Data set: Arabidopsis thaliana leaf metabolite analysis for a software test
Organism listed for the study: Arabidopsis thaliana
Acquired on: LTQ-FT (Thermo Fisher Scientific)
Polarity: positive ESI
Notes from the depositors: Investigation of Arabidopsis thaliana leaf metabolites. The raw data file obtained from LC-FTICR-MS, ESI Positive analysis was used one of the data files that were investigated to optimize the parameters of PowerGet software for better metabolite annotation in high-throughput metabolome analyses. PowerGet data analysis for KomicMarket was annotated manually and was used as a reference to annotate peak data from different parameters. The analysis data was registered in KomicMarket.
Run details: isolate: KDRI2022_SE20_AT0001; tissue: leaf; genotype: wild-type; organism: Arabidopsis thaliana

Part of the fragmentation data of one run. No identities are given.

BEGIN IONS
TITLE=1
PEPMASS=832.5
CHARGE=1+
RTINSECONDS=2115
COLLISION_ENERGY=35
505.2 100
506.2 32
567.3 47
568.3 16
761.4 4
END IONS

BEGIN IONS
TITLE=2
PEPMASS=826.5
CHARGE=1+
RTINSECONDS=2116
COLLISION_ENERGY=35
424.4 21
485.3 21
567.4 19
611.5 20
646.7 19
664.9 34
680.6 33
695.5 50
696.4 19
711.1 43
719.4 15
738.7 34
744.7 17
745.7 20
752.2 100
753.1 26
773.0 22
794.0 20
794.9 21
804.2 40
807.3 27
808.3 64
END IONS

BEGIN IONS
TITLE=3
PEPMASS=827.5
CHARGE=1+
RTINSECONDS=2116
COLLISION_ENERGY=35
373.1 12
424.1 10
455.4 13
505.2 38
535.2 23
563.2 27
655.3 15
682.3 29
688.5 13
696.5 15
697.3 19
729.5 11
738.7 23
745.7 15
752.8 100
764.1 22
777.8 16
785.9 13
795.0 14
804.6 28
808.6 46
809.5 36
END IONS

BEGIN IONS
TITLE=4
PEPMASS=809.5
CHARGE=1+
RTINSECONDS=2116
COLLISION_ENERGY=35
465.3 17
469.3 15
485.3 31
553.4 16
565.3 17
583.3 14
584.2 29
625.2 25
651.3 70
665.1 15
678.9 85
690.8 18
721.3 45
723.2 29
735.3 100
749.2 18
762.8 14
763.5 14
786.9 27
787.5 20
790.4 16
791.4 42
END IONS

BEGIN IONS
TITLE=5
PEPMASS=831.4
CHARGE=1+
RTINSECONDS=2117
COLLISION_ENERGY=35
505.2 100
567.2 48
761.4 6
END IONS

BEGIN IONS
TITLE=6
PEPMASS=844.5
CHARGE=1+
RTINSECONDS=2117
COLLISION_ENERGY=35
440.4 16
490.1 21
505.3 44
533.3 100
543.2 14
553.2 82
581.3 35
605.5 13
643.3 16
719.4 16
728.2 30
730.5 25
753.0 18
762.8 20
776.3 23
801.6 28
808.3 18
809.6 15
812.6 17
813.3 19
825.8 41
829.2 15
END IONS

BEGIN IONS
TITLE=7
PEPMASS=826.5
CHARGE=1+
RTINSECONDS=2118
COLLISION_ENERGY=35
469.1 22
533.4 27
611.4 24
628.3 31
665.3 33
693.6 29
695.7 94
696.5 20
711.5 31
738.5 30
744.3 36
745.5 32
751.4 40
752.4 100
763.4 38
772.9 44
779.6 28
785.8 36
803.5 22
807.4 31
808.6 81
810.3 33
END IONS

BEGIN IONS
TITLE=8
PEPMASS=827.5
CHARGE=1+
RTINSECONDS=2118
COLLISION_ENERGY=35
424.2 30
435.7 20
455.2 35
505.3 21
533.4 38
534.8 34
535.4 21
562.9 21
651.4 30
652.3 40
653.3 48
666.2 42
695.7 32
751.5 38
753.1 100
763.0 25
780.7 21
794.8 79
795.8 20
804.1 24
808.6 73
809.3 70
END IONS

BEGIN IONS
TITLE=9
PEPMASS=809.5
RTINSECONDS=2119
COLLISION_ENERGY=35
465.2 37
466.2 28
485.2 27
553.4 35
565.3 18
583.3 26
584.3 61
650.7 20
651.5 73
664.7 26
678.7 97
679.3 22
706.4 31
735.3 100
736.0 37
749.4 20
750.3 25
762.3 18
780.4 31
781.4 20
790.6 42
791.5 54
END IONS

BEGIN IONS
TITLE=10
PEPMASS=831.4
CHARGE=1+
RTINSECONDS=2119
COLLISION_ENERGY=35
505.2 100
567.2 54
761.4 6
END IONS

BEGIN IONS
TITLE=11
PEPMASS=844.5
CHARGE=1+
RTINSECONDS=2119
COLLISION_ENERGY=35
424.3 48
439.9 55
505.2 100
534.2 46
543.0 30
553.3 73
581.2 45
683.2 26
713.9 23
732.4 43
763.5 26
783.5 35
787.2 26
801.3 75
808.3 36
812.4 27
816.6 44
819.3 38
825.3 23
826.3 59
827.4 23
829.8 26
END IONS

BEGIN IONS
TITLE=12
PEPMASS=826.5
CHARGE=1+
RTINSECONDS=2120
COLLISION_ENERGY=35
498.7 18
505.1 17
541.4 22
629.0 17
664.4 21
665.3 51
672.9 17
681.7 34
695.6 76
696.4 28
738.7 25
743.5 31
745.1 35
752.1 79
752.8 72
763.3 100
773.2 23
780.1 33
794.4 32
807.8 47
808.4 37
809.5 56
END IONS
